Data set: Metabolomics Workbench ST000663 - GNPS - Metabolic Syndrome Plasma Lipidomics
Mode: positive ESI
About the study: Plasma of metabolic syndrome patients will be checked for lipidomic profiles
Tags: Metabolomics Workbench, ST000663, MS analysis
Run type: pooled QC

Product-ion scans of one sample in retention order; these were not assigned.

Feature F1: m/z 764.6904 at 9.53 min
mass: [102.1266, 465.3930, 467.4040, 493.4080, 493.4313, 519.4312, 521.4524, 547.4453, 547.4709, 575.4988, 579.5165, 579.5589]
i: [59, 100, 19, 38, 31, 13, 46, 13, 80, 27, 41, 21]

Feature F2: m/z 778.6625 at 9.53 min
mass: [193.0110, 221.0489, 225.0089, 237.0393, 239.0570, 255.0561, 373.0984, 461.2987, 473.3273, 491.3468, 507.3361, 725.5927, 725.6165, 743.6170, 761.6214, 761.6753, 778.6557]
i: [2, 8, 6, 12, 3, 2, 4, 4, 18, 21, 10, 4, 2, 100, 22, 5, 69]

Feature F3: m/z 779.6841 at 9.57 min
mass: [59.0622, 59.0746, 209.0148, 221.0471, 237.0440, 462.2918, 473.3271, 474.3296, 474.3478, 479.3258, 490.3310, 492.3366, 726.6158, 743.6365, 744.6224, 761.6287, 762.6296, 762.6573]
i: [5, 3, 5, 11, 9, 3, 3, 13, 3, 8, 6, 16, 8, 7, 100, 5, 22, 3]

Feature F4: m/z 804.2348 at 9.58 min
mass: [223.0663, 266.9955, 281.0529, 285.0062, 297.0893, 299.0610, 341.0202, 355.0688, 371.1020, 413.2596, 445.1413, 503.1029, 506.4306, 508.4415, 518.4398, 532.4231, 786.6592, 804.2451]
i: [18, 20, 14, 9, 14, 7, 15, 52, 51, 16, 22, 8, 6, 8, 6, 18, 12, 100]

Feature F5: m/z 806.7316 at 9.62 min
mass: [59.0626, 184.0698, 243.2311, 357.0677, 371.0989, 372.1113, 491.3382, 577.4958, 577.5179, 600.4835, 600.5139, 623.4899, 668.4882, 711.3398, 771.4271, 771.6609, 789.6531, 803.9850]
i: [100, 64, 28, 35, 47, 23, 20, 22, 55, 22, 37, 15, 24, 24, 17, 72, 60, 35]

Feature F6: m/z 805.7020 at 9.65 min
mass: [59.0619, 413.2685, 414.2789, 431.0782, 745.5174, 805.6920]
i: [23, 39, 20, 7, 79, 100]

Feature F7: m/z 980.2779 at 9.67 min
mass: [207.0321, 221.0840, 225.0430, 281.0515, 295.1024, 299.0620, 341.0179, 355.0697, 359.0283, 369.1227, 415.0356, 429.0881, 489.0532, 503.1072, 725.1628, 963.2458, 977.1243, 980.2733]
i: [1, 5, 1, 11, 3, 3, 5, 14, 1, 2, 4, 21, 1, 18, 1, 4, 1, 100]

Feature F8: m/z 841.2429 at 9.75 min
mass: [281.0511, 341.0230, 355.0730, 371.1014, 429.0894, 445.1261, 495.4428, 521.4600, 541.4178, 543.4393, 567.4525, 573.4844, 575.4982, 595.4904, 601.5214, 623.5220, 823.6720, 841.2508]
i: [42, 29, 49, 64, 43, 33, 92, 30, 27, 29, 42, 54, 36, 27, 80, 27, 35, 100]

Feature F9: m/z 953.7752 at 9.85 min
mass: [102.1278, 291.2363, 846.5539, 864.5479, 864.5749, 906.6368, 935.7166, 936.6747, 936.7095, 936.7292, 936.7554, 953.7756]
i: [9, 6, 33, 22, 23, 3, 9, 6, 19, 30, 48, 100]

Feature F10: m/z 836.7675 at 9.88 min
mass: [59.0727, 88.0731, 88.1136, 523.4709, 549.4952, 551.4969, 577.5103, 577.5303, 819.7231, 836.7582]
i: [2, 2, 16, 9, 10, 2, 18, 18, 4, 100]

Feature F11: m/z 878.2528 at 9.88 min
mass: [207.0297, 223.0661, 225.0430, 267.0009, 268.9762, 281.0523, 297.0801, 299.0618, 299.0802, 341.0187, 355.0695, 371.0980, 429.0881, 445.1187, 503.1136, 519.1397, 599.4861, 878.2564]
i: [11, 16, 5, 7, 10, 28, 13, 5, 5, 38, 95, 71, 48, 21, 5, 14, 5, 100]

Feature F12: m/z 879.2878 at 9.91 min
mass: [207.0375, 223.0638, 266.9993, 281.0519, 282.0472, 297.0805, 341.0123, 341.0212, 342.0203, 355.0719, 356.0713, 357.0688, 359.0406, 371.0999, 372.0953, 429.0875, 430.0949, 445.1198]
i: [13, 27, 35, 26, 18, 13, 11, 42, 13, 100, 33, 20, 11, 89, 17, 69, 18, 87]

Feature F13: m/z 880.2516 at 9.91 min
mass: [223.0621, 281.0486, 297.0701, 341.0170, 342.0198, 343.0135, 355.0620, 355.0722, 356.0641, 357.0790, 371.0890, 371.1013, 372.1018, 375.0984, 429.0729, 429.0904, 445.1244, 880.2635]
i: [20, 7, 9, 25, 10, 30, 18, 67, 23, 15, 16, 49, 75, 26, 6, 34, 17, 100]

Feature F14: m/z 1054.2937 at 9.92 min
mass: [207.0317, 221.0841, 239.0955, 281.0511, 295.1023, 299.0610, 341.0175, 355.0697, 359.0280, 369.1201, 415.0354, 429.0883, 489.0525, 503.1066, 577.1242, 1037.2695, 1050.8948, 1054.2932]
i: [1, 5, 1, 8, 3, 2, 3, 22, 1, 2, 3, 13, 1, 11, 4, 5, 1, 100]

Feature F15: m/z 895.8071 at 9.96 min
mass: [261.2214, 337.2741, 547.4789, 573.4886, 574.4886, 595.4622, 596.4760, 597.4852, 598.4895, 599.5022, 600.5047, 601.5153, 602.5190, 623.5015, 624.5011, 650.5254, 860.7237, 878.7295]
i: [5, 6, 5, 18, 33, 7, 22, 49, 100, 40, 89, 8, 18, 6, 14, 6, 13, 95]

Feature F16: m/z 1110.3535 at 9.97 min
mass: [74.0997, 1110.3613]
i: [26, 100]

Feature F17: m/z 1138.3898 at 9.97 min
mass: [102.1303, 355.0635, 371.0916, 371.1115, 429.0909, 445.1244, 1138.3837]
i: [16, 8, 9, 10, 13, 26, 100]

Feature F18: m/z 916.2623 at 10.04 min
mass: [88.1132, 223.0613, 281.0497, 297.0782, 341.0203, 355.0696, 356.0708, 371.0999, 372.1033, 429.0865, 430.0891, 445.1188, 573.4865, 599.5008, 603.5344, 604.5337, 898.7522, 916.2654]
i: [20, 10, 28, 13, 19, 62, 22, 58, 18, 33, 12, 28, 15, 12, 44, 100, 18, 98]

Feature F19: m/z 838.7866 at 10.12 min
mass: [88.1113, 184.0746, 551.4916, 761.4805, 761.5125, 773.5444, 773.5565, 791.5340, 791.5750, 838.7787]
i: [17, 6, 10, 3, 12, 6, 25, 36, 6, 100]

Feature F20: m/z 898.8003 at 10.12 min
mass: [261.2192, 263.2332, 576.5040, 597.4841, 598.4913, 599.4966, 600.5057, 601.5096, 602.5199, 603.5259, 863.7311, 880.7479, 881.7504, 895.8780]
i: [2, 3, 4, 11, 32, 57, 81, 100, 38, 43, 6, 5, 75, 3]

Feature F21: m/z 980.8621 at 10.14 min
mass: [102.1294, 291.2320, 655.4983, 876.6709, 945.8197, 963.7244, 963.8049, 980.8512]
i: [17, 7, 12, 3, 2, 100, 5, 46]

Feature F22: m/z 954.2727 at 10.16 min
mass: [223.0634, 281.0503, 282.0527, 341.0174, 342.0256, 355.0709, 356.0731, 357.0672, 371.1016, 372.1002, 373.0993, 429.0887, 430.0891, 431.0843, 445.1205, 446.1238, 447.1162, 954.2700]
i: [8, 15, 9, 16, 7, 51, 20, 16, 37, 23, 13, 20, 12, 9, 20, 10, 9, 100]

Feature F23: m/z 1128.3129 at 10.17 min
mass: [221.0836, 281.0516, 295.1030, 299.0616, 341.0171, 355.0700, 369.1221, 415.0352, 429.0884, 503.1073, 577.1253, 651.1447, 1111.2820, 1124.6748, 1128.3145]
i: [3, 4, 2, 1, 2, 12, 1, 1, 13, 4, 1, 1, 5, 1, 100]

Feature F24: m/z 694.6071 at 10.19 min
mass: [135.1176, 153.0871, 191.1083, 191.1825, 205.1956, 265.2522, 393.3132, 417.3438, 457.3722, 579.5341, 677.5777, 694.5987]
i: [3, 2, 3, 9, 4, 2, 5, 6, 11, 100, 38, 37]

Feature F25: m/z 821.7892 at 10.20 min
mass: [519.4419, 520.4431, 521.4547, 522.4578, 523.4710, 524.4733, 547.4694, 548.4744, 549.4873, 550.4898, 552.5059, 575.5029, 576.5055, 577.5175, 578.5216, 603.5283, 604.5369, 804.7106]
i: [4, 6, 25, 39, 51, 90, 55, 100, 14, 29, 4, 38, 91, 6, 14, 6, 16, 7]

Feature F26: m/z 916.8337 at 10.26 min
mass: [59.0622, 88.1131, 603.5329, 605.5508, 615.4979, 617.5082, 899.7687, 916.8241]
i: [1, 15, 3, 11, 1, 1, 4, 100]

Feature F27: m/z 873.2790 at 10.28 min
mass: [263.2368, 573.4858, 575.5012, 577.5165, 599.5016, 601.5167, 837.7307, 855.7393]
i: [3, 24, 100, 18, 70, 12, 3, 24]

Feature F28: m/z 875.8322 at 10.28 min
mass: [264.2423, 573.4880, 574.4894, 575.4949, 576.4993, 577.5094, 578.5129, 579.5226, 580.5262, 599.5014, 600.4996, 601.5068, 602.5123, 603.5261, 604.5261, 840.7326, 858.7496, 872.9576]
i: [3, 5, 13, 40, 86, 100, 94, 18, 15, 11, 40, 81, 70, 15, 13, 3, 71, 4]

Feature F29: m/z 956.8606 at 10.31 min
mass: [60.0841, 102.1282, 291.2326, 631.5375, 939.7588, 939.8235, 953.7862, 956.8625]
i: [1, 38, 2, 1, 19, 1, 1, 100]

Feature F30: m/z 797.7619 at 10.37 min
mass: [495.4377, 496.4413, 523.4696, 524.4722, 551.5000, 552.5037, 579.5269, 580.5382]
i: [10, 14, 61, 100, 25, 61, 6, 14]

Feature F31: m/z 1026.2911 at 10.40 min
mass: [195.0359, 221.0884, 223.0606, 225.0416, 266.9984, 281.0518, 297.0822, 341.0199, 355.0678, 371.0961, 429.0892, 445.1007, 445.1208, 503.1020, 519.1359, 853.7245, 880.7420, 1026.2880]
i: [8, 7, 9, 5, 13, 16, 8, 15, 73, 97, 62, 9, 17, 26, 17, 6, 37, 100]

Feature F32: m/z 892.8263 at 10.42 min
mass: [59.0608, 88.1131, 323.1055, 339.0859, 575.4843, 576.5038, 577.5179, 579.5203, 579.5458, 591.3971, 815.6754, 827.6526, 845.6759, 857.6953, 857.7286, 875.7314, 889.9600, 892.8251]
i: [1, 23, 3, 1, 3, 1, 1, 1, 1, 1, 1, 6, 7, 6, 5, 5, 1, 100]

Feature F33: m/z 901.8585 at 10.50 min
mass: [263.2360, 265.2521, 339.2891, 576.5049, 577.5172, 578.5204, 599.5005, 600.5040, 601.5164, 602.5197, 603.5323, 604.5349, 606.5500, 627.5294, 628.5345, 866.7646, 884.7751, 898.9028]
i: [3, 2, 3, 3, 4, 7, 12, 22, 65, 100, 47, 77, 4, 5, 10, 5, 38, 4]

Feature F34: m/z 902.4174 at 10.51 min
mass: [576.5043, 577.5157, 578.5165, 599.4996, 600.5030, 601.5159, 602.5197, 603.5297, 604.5353, 605.5402, 606.5468, 627.5377, 628.5345, 866.7662, 884.7728, 885.7756]
i: [2, 3, 5, 7, 17, 48, 100, 39, 70, 6, 2, 3, 8, 2, 22, 3]

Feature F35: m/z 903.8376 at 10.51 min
mass: [577.5199, 578.5172, 579.5201, 580.5300, 600.5074, 601.5092, 602.5197, 603.5224, 604.5273, 605.5369, 606.5400, 628.5356, 629.5426, 630.5421, 868.7491, 868.7755, 886.7830, 900.8828]
i: [3, 4, 5, 3, 7, 23, 60, 92, 100, 56, 40, 3, 5, 6, 2, 3, 36, 4]

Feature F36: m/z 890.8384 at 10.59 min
mass: [575.4948, 576.5078, 577.5065, 588.5023, 589.5164, 590.5200, 591.5232, 592.5356, 593.5389, 601.5214, 602.5233, 603.5252, 604.5327, 605.5363, 616.5413, 617.5401, 873.7740, 873.8015]
i: [10, 7, 10, 5, 27, 66, 100, 47, 55, 14, 46, 67, 14, 18, 5, 21, 14, 9]

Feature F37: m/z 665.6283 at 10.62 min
mass: [135.1181, 147.1194, 161.1310, 189.1668, 193.1899, 243.2105, 247.2389, 273.2570, 287.2753, 367.3434, 368.1727, 368.3414, 369.3506, 370.3546]
i: [2, 4, 3, 3, 2, 3, 2, 3, 3, 3, 2, 4, 93, 100]

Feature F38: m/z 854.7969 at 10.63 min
mass: [549.4664, 549.4973, 551.5027, 552.4868, 552.5076, 553.5038, 553.5234, 554.5076, 555.5132, 577.4857, 577.5134, 578.5236, 579.5204, 579.5516, 580.5252, 581.5289, 605.5808, 854.7952]
i: [3, 5, 40, 5, 5, 11, 4, 17, 6, 2, 43, 13, 31, 4, 40, 23, 12, 100]

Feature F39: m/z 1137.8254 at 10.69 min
mass: [221.0812, 267.0058, 281.0534, 341.0221, 355.0708, 356.0662, 359.0272, 371.1055, 429.0840, 430.0819, 445.1050, 445.1265, 446.1112, 446.1350, 520.1218, 1093.7825, 1120.8448, 1137.8339]
i: [1, 1, 8, 6, 16, 6, 3, 19, 14, 2, 2, 4, 6, 3, 1, 3, 5, 100]

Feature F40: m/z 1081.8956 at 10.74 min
mass: [149.0219, 369.3512, 391.2831, 392.2825, 408.3144, 691.6006, 907.7670, 986.7781, 1004.7531, 1004.7733, 1021.7141, 1046.8429]
i: [6, 35, 100, 71, 19, 36, 42, 90, 77, 44, 44, 30]

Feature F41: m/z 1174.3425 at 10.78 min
mass: [341.0230, 355.0753, 371.1010, 371.1248, 429.0855, 445.1097, 503.1088, 629.5349, 631.5726]
i: [86, 100, 22, 12, 67, 14, 58, 16, 16]

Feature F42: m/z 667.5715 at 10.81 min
mass: [135.1170, 147.1168, 161.1323, 243.2105, 369.3511, 370.3549]
i: [2, 3, 4, 2, 79, 100]

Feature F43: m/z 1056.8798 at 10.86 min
mass: [149.0226, 167.0348, 195.0365, 261.1475, 279.1568, 355.0632, 369.3499, 391.2832, 408.3078, 666.6153, 883.7697, 884.7837, 1056.8939]
i: [9, 3, 3, 3, 5, 3, 5, 100, 4, 6, 6, 4, 20]

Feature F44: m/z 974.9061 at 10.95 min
mass: [88.1126, 100.1104, 181.0837, 369.3492, 647.5488, 849.5111, 957.7371, 974.9009]
i: [9, 1, 1, 4, 1, 4, 1, 100]

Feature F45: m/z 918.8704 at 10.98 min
mass: [561.4876, 575.5061, 577.5134, 589.5087, 591.5397, 603.5353, 605.5490, 617.5505, 619.5640, 621.5797, 631.5651, 633.5791, 645.5804, 647.5938, 673.6082, 901.8091]
i: [3, 9, 8, 5, 15, 35, 33, 43, 100, 14, 18, 4, 16, 6, 2, 2]

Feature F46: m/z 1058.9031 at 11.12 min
mass: [149.0228, 167.0329, 261.1498, 279.1583, 369.3391, 391.2824, 408.3122, 1058.9110]
i: [8, 3, 3, 8, 4, 100, 10, 16]

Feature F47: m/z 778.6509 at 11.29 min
mass: [221.0477, 237.0446, 239.0537, 253.0388, 341.0105, 355.0737, 356.0770, 357.0788, 372.1059, 473.3255, 479.3014, 489.3241, 491.3350, 505.1027, 507.3248, 743.6227, 761.6390, 778.6515]
i: [12, 10, 6, 9, 7, 6, 7, 5, 9, 26, 8, 8, 24, 7, 9, 100, 30, 63]

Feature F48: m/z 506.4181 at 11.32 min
mass: [88.1132, 102.1313, 116.1447, 165.0961, 341.0247, 359.9865, 489.2521, 506.4209]
i: [37, 20, 100, 4, 8, 3, 12, 55]

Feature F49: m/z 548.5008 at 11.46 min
mass: [102.1298, 107.0428, 107.0514, 149.0597, 163.1037, 167.0700, 205.1225, 345.2140, 419.3519, 451.3550, 468.3873, 475.4122, 475.4564, 488.1305, 488.2459, 531.4141, 531.4788, 548.4986]
i: [7, 3, 7, 23, 16, 23, 8, 8, 86, 12, 31, 100, 7, 11, 6, 42, 14, 62]

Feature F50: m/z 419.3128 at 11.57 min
mass: [71.0881, 127.1444, 149.0227, 167.0433, 298.9544, 314.9724, 332.9684, 364.9584, 375.0019, 377.0167]
i: [11, 7, 100, 12, 5, 11, 23, 12, 18, 24]

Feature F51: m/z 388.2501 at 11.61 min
mass: [83.0510, 89.0588, 129.0538, 133.0941, 177.1106, 207.9065, 241.1836, 281.8979, 355.0762, 371.2295, 371.2637, 371.3047, 371.3239, 371.3480, 388.2515]
i: [7, 13, 6, 44, 18, 12, 17, 9, 5, 100, 26, 42, 24, 5, 100]

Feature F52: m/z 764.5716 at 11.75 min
mass: [102.1287, 579.5139, 579.5355, 764.5710]
i: [14, 1, 10, 100]

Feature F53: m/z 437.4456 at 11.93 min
mass: [88.1126, 149.0239, 256.9662, 274.9753, 316.9855, 377.2439, 392.2865]
i: [32, 15, 100, 13, 2, 12, 12]

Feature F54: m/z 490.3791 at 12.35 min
mass: [88.1139, 100.1130, 342.0103, 371.2419, 429.9878, 455.3346]
i: [16, 42, 9, 100, 7, 7]

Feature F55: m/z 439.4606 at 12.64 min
mass: [88.1132, 102.1295, 214.9507, 256.9638, 318.9813, 357.1452, 422.3486, 439.4599]
i: [100, 20, 14, 8, 4, 5, 20, 41]

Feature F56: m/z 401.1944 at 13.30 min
mass: [88.1116, 89.1187, 128.9539, 227.0577, 280.9278, 289.0633, 383.3363, 401.1929]
i: [10, 2, 2, 4, 6, 3, 5, 100]

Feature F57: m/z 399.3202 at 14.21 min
mass: [173.0964, 180.9800, 256.9640, 274.9744, 299.1579, 299.1652, 338.9670, 339.1552, 356.9648, 356.9786, 381.3129, 399.3224]
i: [7, 3, 37, 5, 3, 3, 100, 13, 2, 12, 32, 86]

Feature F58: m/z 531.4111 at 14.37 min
mass: [57.0736, 71.0853, 85.1041, 105.0012, 149.0211, 273.1881, 291.1958, 291.2078, 297.0337, 339.0742, 345.2078, 411.1762, 449.3514, 470.9983, 471.1821, 471.2127, 531.4062]
i: [1, 1, 1, 8, 2, 2, 1, 1, 3, 1, 7, 1, 1, 3, 3, 2, 100]

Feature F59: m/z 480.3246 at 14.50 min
mass: [88.1133, 89.1162, 90.1197, 102.1283, 207.0255, 223.0646, 281.0470, 372.9761, 445.3672, 463.1286, 463.3782, 480.3275]
i: [100, 33, 3, 6, 3, 4, 4, 3, 4, 2, 9, 9]

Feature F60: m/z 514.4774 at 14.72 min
mass: [88.1127, 102.1281, 271.9613, 289.9712, 402.0905, 497.4620, 514.4817]
i: [100, 4, 5, 10, 10, 9, 70]

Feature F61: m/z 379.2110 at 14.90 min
mass: [107.9673, 149.0229, 172.9422, 196.9430, 214.9541, 232.9642, 256.9640, 258.9610, 275.0164, 318.9613, 379.2054]
i: [10, 43, 3, 13, 100, 14, 19, 8, 8, 13, 23]

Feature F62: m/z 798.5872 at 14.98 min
mass: [113.1321, 149.0231, 167.0339, 261.1490, 279.1593, 391.2843, 408.3118, 798.5824]
i: [2, 20, 6, 4, 8, 100, 2, 14]

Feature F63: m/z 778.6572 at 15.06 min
mass: [193.0167, 221.0483, 237.0418, 239.0558, 253.0386, 357.0723, 371.3128, 461.2960, 473.3284, 479.2992, 491.3375, 507.3372, 725.6096, 731.5878, 743.6167, 760.6517, 761.6279, 778.6582]
i: [3, 10, 8, 3, 2, 3, 2, 4, 15, 3, 17, 2, 5, 2, 100, 2, 28, 82]

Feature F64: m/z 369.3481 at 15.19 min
mass: [164.9540, 182.9650, 192.9586, 266.9792]
i: [25, 9, 8, 100]

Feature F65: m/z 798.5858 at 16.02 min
mass: [113.1338, 149.0237, 167.0343, 261.1500, 279.1581, 391.2838, 408.3073, 798.5807]
i: [3, 19, 8, 4, 9, 100, 2, 12]

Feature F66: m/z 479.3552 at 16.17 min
mass: [88.1131, 89.1164]
i: [100, 21]

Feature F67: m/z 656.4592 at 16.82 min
mass: [281.0139, 297.0098, 309.0476, 325.0414, 327.0557, 337.0717, 351.1240, 383.3148, 439.3752, 495.4389, 549.2949, 579.3368, 591.3766, 609.3893, 621.4154, 639.4318, 639.4550, 656.4673]
i: [16, 5, 42, 12, 25, 4, 5, 7, 22, 5, 16, 14, 76, 11, 24, 29, 7, 100]

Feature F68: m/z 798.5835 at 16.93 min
mass: [113.1325, 149.0232, 167.0340, 261.1491, 279.1574, 391.2843, 408.3046, 798.5850]
i: [2, 20, 6, 4, 10, 100, 3, 14]

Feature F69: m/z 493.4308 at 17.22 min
mass: [102.1285, 103.1317]
i: [100, 27]

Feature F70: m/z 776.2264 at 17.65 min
mass: [133.0813, 223.0648, 266.9973, 281.0504, 297.0783, 341.0091, 341.0237, 355.0676, 371.1001, 415.0395, 429.0862, 445.1166, 503.1072, 716.1252, 741.1754, 741.1977, 776.2268]
i: [1, 5, 4, 15, 2, 4, 7, 40, 42, 2, 16, 24, 21, 4, 2, 1, 100]

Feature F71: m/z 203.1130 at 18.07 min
mass: [82.9989, 84.0036, 98.9759, 101.0092, 111.0048, 119.0207, 123.0735, 125.0258, 143.0191, 143.0553, 144.0548, 144.0946, 161.0329, 161.0382, 161.0647, 161.0984, 170.1187, 185.0466]
i: [96, 10, 7, 100, 11, 56, 5, 5, 23, 59, 3, 11, 35, 6, 18, 14, 21, 6]

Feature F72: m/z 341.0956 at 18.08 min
mass: [98.9749, 114.9166, 130.9341, 132.9282, 152.0630, 158.9049, 158.9951, 215.0198, 218.9503, 219.0160, 229.0393, 236.9321, 237.0016, 247.0482, 251.0426, 280.9743, 296.9904, 341.0942]
i: [8, 6, 4, 6, 7, 17, 8, 4, 11, 4, 6, 4, 4, 4, 7, 9, 4, 100]

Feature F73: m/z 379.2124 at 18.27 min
mass: [149.0242, 154.9363, 172.9422, 196.9400, 214.9527, 214.9873, 232.9657, 256.9641, 257.0036, 258.9479, 258.9636, 274.9722, 275.0067, 276.9503, 276.9781, 316.9817, 318.9749, 319.0240]
i: [8, 6, 18, 6, 100, 6, 16, 32, 11, 8, 22, 5, 7, 6, 7, 4, 6, 4]

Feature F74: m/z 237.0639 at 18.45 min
mass: [56.9652, 98.9758, 116.9674, 116.9864, 158.9959, 159.0318, 177.0077, 177.0437, 195.0364, 219.0150, 219.0536, 219.0829, 237.0605]
i: [2, 100, 12, 6, 57, 24, 12, 7, 9, 7, 13, 5, 3]

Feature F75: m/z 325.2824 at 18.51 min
mass: [55.0560, 83.0864, 97.0665, 100.1137, 124.1128, 158.9942, 163.1481, 177.0047, 180.1737, 204.9601, 208.1680, 220.9748, 226.1813, 237.0613, 280.0955, 308.1743, 308.2557, 325.2845]
i: [1, 2, 1, 2, 2, 2, 1, 3, 15, 1, 41, 1, 13, 5, 1, 4, 20, 100]
